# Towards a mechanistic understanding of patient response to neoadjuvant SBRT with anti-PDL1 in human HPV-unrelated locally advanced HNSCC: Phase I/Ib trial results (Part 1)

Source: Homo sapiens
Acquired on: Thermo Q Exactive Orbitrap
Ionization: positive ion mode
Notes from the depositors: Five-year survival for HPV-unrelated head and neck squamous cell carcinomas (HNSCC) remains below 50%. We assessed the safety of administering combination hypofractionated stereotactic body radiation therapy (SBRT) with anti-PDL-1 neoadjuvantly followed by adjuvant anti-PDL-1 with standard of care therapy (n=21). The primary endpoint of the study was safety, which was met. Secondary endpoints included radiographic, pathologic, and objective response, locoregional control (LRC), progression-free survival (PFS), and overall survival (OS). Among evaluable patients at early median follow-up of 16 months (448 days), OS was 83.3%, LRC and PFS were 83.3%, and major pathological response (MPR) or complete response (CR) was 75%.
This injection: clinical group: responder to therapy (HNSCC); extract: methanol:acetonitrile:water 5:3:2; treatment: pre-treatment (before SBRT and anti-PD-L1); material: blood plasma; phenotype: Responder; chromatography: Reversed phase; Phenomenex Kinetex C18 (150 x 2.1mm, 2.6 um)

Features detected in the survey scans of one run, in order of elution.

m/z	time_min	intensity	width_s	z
184.030	0.56	1.9e5	2	-
163.002	0.56	1.9e5	2	-
177.518	0.56	1.9e5	2	-
263.926	0.56	1.8e5	2	-
157.028	0.56	1.8e5	3	-
143.011	0.56	1.7e5	3	-
180.044	0.56	1.7e5	3	-
177.024	0.56	1.7e5	2	-
136.001	0.56	1.7e5	2	-
288.051	0.56	1.7e5	2	-
134.013	0.56	1.6e5	3	-
193.028	0.56	1.6e5	2	-
103.521	0.56	1.5e5	3	-
96.535	0.56	1.5e5	3	-
98.995	0.56	1.5e5	3	-
225.987	0.56	1.5e5	1	-
204.989	0.56	1.4e5	2	-
181.028	0.56	1.4e5	2	-
93.025	0.56	1.3e5	2	-
260.977	0.56	1.2e5	2	-
166.010	0.56	1.1e5	2	-
413.950	0.56	1.1e5	2	-
73.029	0.56	1.0e5	2	-
136.492	0.56	1.0e5	2	-
184.003	0.56	9.8e4	1	-
158.012	0.56	9.8e4	2	-
97.029	0.56	9.5e4	3	-
272.961	0.56	9.3e4	2	-
186.981	0.56	7.9e4	2	-
537.149	0.56	7.7e4	2	-
120.033	0.56	3.6e5	2	-
156.014	0.56	2.7e5	2	-
149.016	0.56	2.2e5	2	-
286.026	0.56	1.7e5	2	-
107.040	0.56	1.6e5	2	-
247.948	0.56	1.5e5	2	-
197.041	0.56	1.2e5	2	-
158.021	0.56	1.2e5	2	-
268.015	0.56	1.1e5	2	-
92.041	0.56	1.1e5	2	-
442.878	0.56	9.9e4	2	-
142.034	0.56	9.3e4	2	-
161.029	0.56	8.8e4	2	-
174.025	0.56	8.0e4	2	-
86.993	0.57	3.1e5	3	-
71.530	0.57	2.9e5	3	-
127.003	0.57	1.5e5	2	-
70.512	0.57	1.5e5	3	-
99.045	0.57	1.3e5	2	-
66.020	0.57	1.2e5	2	-
90.020	0.57	1.2e5	3	-
165.051	0.57	1.1e5	2	-
236.959	0.57	1.0e5	1	-
119.995	0.57	9.8e4	3	-
159.024	0.57	3.6e5	2	-
168.010	0.57	3.1e5	3	-
243.000	0.57	3.0e5	2	-
212.978	0.57	2.6e5	2	-
88.526	0.57	2.1e5	4	-
233.491	0.57	2.1e5	1	-
101.053	0.57	2.0e5	2	-
175.003	0.57	2.0e5	1	-
136.008	0.57	1.9e5	3	-
130.492	0.57	1.9e5	5	-
80.035	0.57	1.7e5	3	-
138.511	0.57	1.7e5	2	-
106.964	0.57	1.6e5	2	-
328.898	0.57	1.5e5	2	-
209.043	0.57	1.4e5	3	-
65.012	0.57	1.4e5	2	-
92.025	0.57	1.3e5	2	-
81.018	0.57	1.3e5	3	-
101.459	0.57	1.3e5	1	-
353.947	0.57	1.2e5	2	-
71.532	0.57	1.2e5	2	-
74.976	0.57	1.1e5	3	-
310.954	0.57	9.7e4	1	-
108.537	0.57	8.8e4	4	-
362.886	0.58	3.0e5	2	-
458.856	0.58	2.8e5	1	-
284.938	0.58	2.8e5	2	-
344.875	0.58	2.6e5	1	-
259.937	0.58	2.4e5	2	-
264.961	0.58	2.3e5	1	-
84.011	0.58	2.2e5	3	-
104.532	0.58	2.2e5	3	-
80.989	0.58	2.1e5	3	-
231.065	0.58	2.0e5	2	-
238.000	0.58	1.9e5	1	-
346.908	0.58	1.9e5	1	-
113.529	0.58	1.8e5	4	-
190.002	0.58	1.5e5	2	-
79.517	0.58	1.5e5	2	-
80.017	0.58	1.5e5	3	-
91.529	0.58	1.5e5	3	-
115.087	0.58	1.5e5	5	-
326.931	0.58	1.1e5	1	-
88.953	0.58	1.1e5	2	-
75.033	0.58	8.3e4	2	-
332.948	0.58	2.9e5	1	-
300.915	0.58	2.7e5	1	-
177.996	0.58	2.1e5	2	-
253.047	0.58	1.5e5	1	-
124.544	0.58	1.3e5	3	-
129.102	0.58	8.9e4	3	-
201.073	0.58	8.0e4	3	-
304.895	0.59	3.3e5	3	-
674.851	0.59	3.1e5	1	-
798.827	0.59	2.8e5	1	-
261.961	0.59	2.7e5	2	-
826.804	0.59	2.7e5	1	-
730.839	0.59	2.6e5	1	-
742.839	0.59	2.3e5	1	-
292.915	0.59	2.2e5	2	-
440.870	0.59	2.0e5	2	-
810.825	0.59	1.8e5	2	-
224.927	0.59	1.4e5	2	-
268.962	0.59	1.2e5	3	-
154.907	0.59	8.9e4	2	-
748.856	0.59	3.0e5	2	-
309.130	0.59	2.9e5	4	-
411.093	0.59	2.7e5	4	-
662.852	0.59	2.0e5	1	-
707.841	0.59	2.0e5	2	-
816.843	0.59	1.9e5	2	-
768.343	0.59	1.9e5	2	-
793.846	0.59	1.4e5	2	-
576.845	0.59	1.3e5	1	-
342.929	0.59	1.2e5	2	-
657.872	0.59	1.1e5	2	-
151.005	0.59	1.1e5	2	-
707.168	0.59	7.9e4	2	-
597.874	0.60	2.4e5	1	-
802.336	0.60	2.2e5	1	-
406.952	0.60	2.1e5	3	-
542.927	0.60	2.0e5	3	-
610.915	0.60	1.6e5	2	-
508.858	0.60	1.3e5	2	-
741.834	0.60	1.3e5	2	-
938.311	0.60	1.2e5	1	-
139.497	0.60	1.0e5	3	-
118.984	0.60	9.8e4	4	-
632.369	0.60	8.8e4	1	-
259.064	0.61	3.1e5	3	-
301.141	0.61	3.1e5	4	-
937.810	0.61	2.9e5	2	-
700.356	0.61	2.9e5	2	-
633.150	0.61	2.6e5	6	-
725.859	0.61	2.4e5	1	-
531.013	0.61	2.3e5	2	-
185.042	0.61	2.3e5	3	-
110.072	0.61	2.2e5	3	-
132.987	0.61	2.2e5	5	-
463.026	0.61	2.2e5	2	-
575.105	0.61	2.1e5	3	1
395.039	0.61	2.1e5	2	-
836.330	0.61	2.0e5	1	-
634.150	0.61	1.9e5	4	1
775.828	0.61	1.8e5	2	-
666.363	0.61	1.8e5	2	-
649.123	0.61	1.6e5	3	-
861.833	0.61	1.6e5	1	-
673.848	0.61	1.6e5	2	-
255.120	0.61	1.5e5	3	-
644.832	0.61	1.4e5	2	-
827.839	0.61	1.4e5	1	-
372.883	0.61	1.4e5	2	-
877.808	0.61	1.3e5	2	-
929.820	0.61	1.3e5	2	-
666.987	0.61	1.3e5	2	-
501.086	0.61	1.3e5	2	-
870.324	0.61	1.2e5	1	-
82.026	0.61	1.1e5	5	-
427.068	0.61	1.0e5	3	-
691.866	0.61	1.0e5	2	-
263.056	0.61	9.5e4	2	-
814.876	0.61	8.9e4	2	-
635.377	0.61	3.4e5	2	-
474.939	0.61	2.9e5	3	-
337.075	0.61	2.4e5	4	-
155.079	0.61	2.2e5	3	-
336.015	0.61	2.0e5	2	-
601.383	0.61	2.0e5	2	-
745.345	0.61	1.9e5	1	-
678.902	0.61	1.6e5	2	-
599.000	0.61	1.6e5	2	-
176.116	0.61	1.3e5	2	-
412.094	0.61	9.6e4	3	-
245.048	0.61	8.9e4	2	-
181.083	0.61	8.4e4	2	-
189.134	0.62	2.9e5	2	-
228.878	0.62	2.6e5	2	-
847.326	0.62	2.5e5	1	-
183.110	0.62	2.2e5	2	-
608.869	0.62	2.1e5	2	-
813.332	0.62	2.0e5	2	-
205.092	0.62	1.9e5	2	-
287.070	0.62	1.8e5	2	-
779.339	0.62	1.7e5	2	2
313.035	0.62	1.7e5	3	-
108.949	0.62	1.6e5	2	-
90.493	0.62	1.3e5	1	-
91.465	0.62	1.3e5	1	-
539.977	0.62	1.3e5	2	-
170.092	0.62	1.2e5	5	-
286.952	0.62	1.1e5	1	-
195.099	0.62	1.0e5	2	-
306.977	0.62	9.8e4	3	-
746.888	0.62	9.2e4	2	-
101.004	0.62	9.1e4	1	-
734.975	0.62	8.2e4	1	-
516.998	0.62	6.0e4	2	-
731.842	0.62	3.3e5	1	-
799.829	0.62	3.0e5	2	-
765.835	0.62	2.9e5	1	-
122.925	0.62	2.9e5	2	-
355.057	0.62	2.7e5	2	-
697.849	0.62	2.5e5	3	-
459.940	0.62	2.0e5	1	-
867.817	0.62	1.6e5	2	-
176.936	0.62	1.6e5	1	-
280.092	0.62	1.4e5	3	-
84.912	0.62	1.3e5	2	-
394.874	0.62	1.2e5	1	-
268.028	0.62	1.2e5	2	-
338.965	0.62	1.1e5	3	-
284.995	0.62	1.0e5	5	-
187.013	0.62	9.4e4	3	-
896.796	0.63	3.5e5	1	-
694.832	0.63	2.9e5	1	-
496.984	0.63	2.9e5	1	-
598.965	0.63	2.9e5	2	-
558.856	0.63	2.6e5	1	-
473.956	0.63	2.6e5	1	-
305.960	0.63	1.5e5	1	-
240.967	0.63	3.2e5	2	-
293.022	0.63	2.2e5	2	-
286.907	0.63	2.0e5	1	-
241.008	0.63	2.0e5	2	-
234.894	0.63	1.7e5	1	-
232.017	0.63	1.5e5	1	-
202.006	0.63	1.4e5	1	-
218.001	0.63	7.9e4	1	-
116.993	0.64	3.1e5	2	-
207.014	0.64	2.7e5	2	-
308.954	0.64	2.7e5	2	-
152.022	0.64	2.5e5	1	-
205.068	0.64	1.9e5	3	-
139.531	0.64	1.8e5	2	-
150.932	0.64	1.7e5	1	-
98.919	0.64	1.4e5	2	-
168.063	0.64	1.1e5	4	-
378.925	0.64	3.4e5	1	-
254.824	0.64	2.9e5	2	-
170.042	0.64	2.4e5	3	-
499.033	0.64	2.1e5	2	-
200.044	0.64	2.1e5	2	-
365.105	0.64	1.8e5	2	-
441.074	0.64	1.7e5	1	-
88.040	0.64	1.5e5	5	-
157.061	0.64	1.2e5	3	-
220.557	0.64	9.9e4	2	-
117.068	0.65	3.4e5	2	-
179.048	0.65	1.7e5	1	-
141.066	0.65	1.4e5	2	-
657.221	0.65	3.6e5	1	-
276.119	0.65	3.3e5	3	-
439.142	0.65	3.2e5	1	-
235.079	0.65	1.5e5	1	-
69.034	0.65	1.4e5	2	-
122.037	0.65	9.8e4	2	-
201.991	0.65	8.3e4	1	-
153.066	0.66	2.9e5	3	-
236.998	0.66	2.7e5	1	-
142.086	0.66	2.7e5	1	-
85.029	0.66	2.6e5	2	-
233.982	0.66	2.5e5	1	-
154.084	0.66	2.4e5	2	-
80.050	0.66	2.1e5	2	-
181.009	0.66	2.1e5	3	-
111.537	0.66	2.1e5	2	-
113.035	0.66	1.8e5	2	-
97.029	0.66	1.7e5	2	-
171.063	0.66	1.6e5	2	-
100.029	0.66	1.5e5	2	-
141.959	0.66	1.5e5	2	-
124.076	0.66	1.3e5	1	-
210.062	0.66	1.3e5	2	-
99.043	0.66	1.1e5	2	-
180.087	0.66	1.1e5	4	-
298.052	0.66	1.1e5	3	-
126.895	0.66	9.1e4	4	-
195.024	0.66	8.9e4	1	-
89.507	0.66	8.1e4	4	-
151.039	0.66	3.6e5	3	-
188.035	0.66	3.0e5	2	-
178.134	0.66	2.9e5	3	-
265.023	0.66	2.9e5	2	-
332.958	0.66	2.8e5	2	-
158.003	0.66	2.3e5	2	-
127.980	0.66	2.3e5	1	-
210.050	0.66	2.1e5	1	-
203.008	0.66	2.1e5	1	-
98.513	0.66	1.8e5	4	-
186.019	0.66	1.7e5	2	-
171.076	0.66	1.7e5	4	-
149.060	0.66	1.4e5	2	-
157.083	0.66	1.4e5	6	-
130.492	0.66	1.4e5	1	-
134.045	0.66	1.1e5	3	-
199.046	0.66	9.8e4	3	-
190.979	0.66	8.6e4	2	-
119.547	0.66	8.5e4	1	-
154.048	0.66	7.8e4	4	-
243.027	0.66	7.7e4	2	-
130.526	0.66	7.3e4	2	-
110.020	0.67	3.5e5	4	-
232.154	0.67	2.8e5	2	-
97.534	0.67	2.0e5	2	-
227.079	0.67	1.9e5	2	-
134.039	0.67	1.5e5	5	-
200.907	0.68	3.3e5	2	-
380.970	0.68	3.1e5	2	-
181.072	0.68	2.0e5	6	-
310.999	0.68	1.7e5	2	-
360.968	0.68	1.6e5	3	-
260.862	0.68	1.4e5	2	-
756.717	0.68	1.2e5	2	-
289.017	0.68	1.1e5	2	-
382.966	0.68	1.0e5	1	-
234.957	0.68	8.5e4	5	-
284.889	0.68	3.7e5	2	-
180.904	0.68	3.7e5	2	-
158.922	0.68	3.6e5	3	-
320.865	0.68	3.4e5	2	-
198.097	0.68	3.2e5	4	-
258.865	0.68	2.4e5	2	-
646.803	0.68	2.4e5	4	-
96.045	0.68	2.0e5	7	-
224.886	0.68	1.9e5	2	-
280.847	0.68	1.7e5	2	-
404.848	0.68	1.6e5	2	-
582.207	0.68	1.5e5	5	1
442.970	0.68	1.5e5	2	-
342.847	0.68	1.4e5	1	-
202.904	0.68	1.3e5	2	-
163.060	0.68	1.2e5	7	-
144.952	0.68	8.9e4	2	-
674.809	0.68	8.6e4	2	-
181.026	0.68	7.7e4	5	-
219.048	0.68	7.2e4	4	-
316.994	0.68	6.9e4	2	-
124.898	0.68	6.2e4	3	-
100.076	0.69	3.1e5	11	-
218.984	0.69	3.0e5	5	-
360.883	0.69	2.8e5	2	-
244.896	0.69	1.8e5	2	-
97.077	0.69	1.8e5	9	-
86.061	0.69	1.7e5	36	-
278.881	0.69	1.6e5	2	-
420.988	0.69	1.5e5	2	-
480.842	0.69	1.2e5	1	-
502.824	0.69	1.1e5	2	-
656.226	0.69	8.9e4	4	-
240.180	0.69	8.9e4	2	-
209.984	0.69	5.1e4	4	-
75.045	0.69	4.8e4	5	-
75.101	0.69	4.7e4	6	-
101.071	0.69	2.5e5	10	-
610.183	0.69	5.0e4	5	-
130.123	0.69	3.6e4	7	-
261.037	0.70	2.5e5	3	-
338.902	0.70	2.1e5	3	-
731.856	0.70	1.9e5	5	-
727.835	0.70	1.9e5	3	-
760.846	0.70	1.4e5	2	-
458.861	0.70	9.8e4	2	-
745.843	0.70	8.7e4	2	-
742.835	0.70	6.7e4	2	-
297.916	0.70	5.2e4	4	-
137.065	0.70	4.2e4	9	-
538.149	0.70	3.2e4	5	-
218.943	0.71	8.5e4	4	-
436.879	0.71	5.8e4	4	-
111.092	0.71	5.8e4	13	-
122.060	0.71	4.6e4	39	-
270.933	0.71	4.3e4	3	-
185.031	0.71	3.0e4	4	-
373.911	0.71	2.9e4	2	-
673.850	0.72	2.8e5	4	-
201.984	0.72	1.3e5	4	-
116.011	0.72	1.1e5	4	-
275.935	0.72	8.8e4	4	-
81.018	0.72	8.7e4	8	-
174.149	0.72	7.7e4	27	-
198.011	0.72	7.1e4	5	-
199.180	0.72	6.6e4	22	-
125.082	0.72	6.1e4	11	-
267.012	0.72	5.7e4	3	-
161.993	0.72	5.2e4	3	-
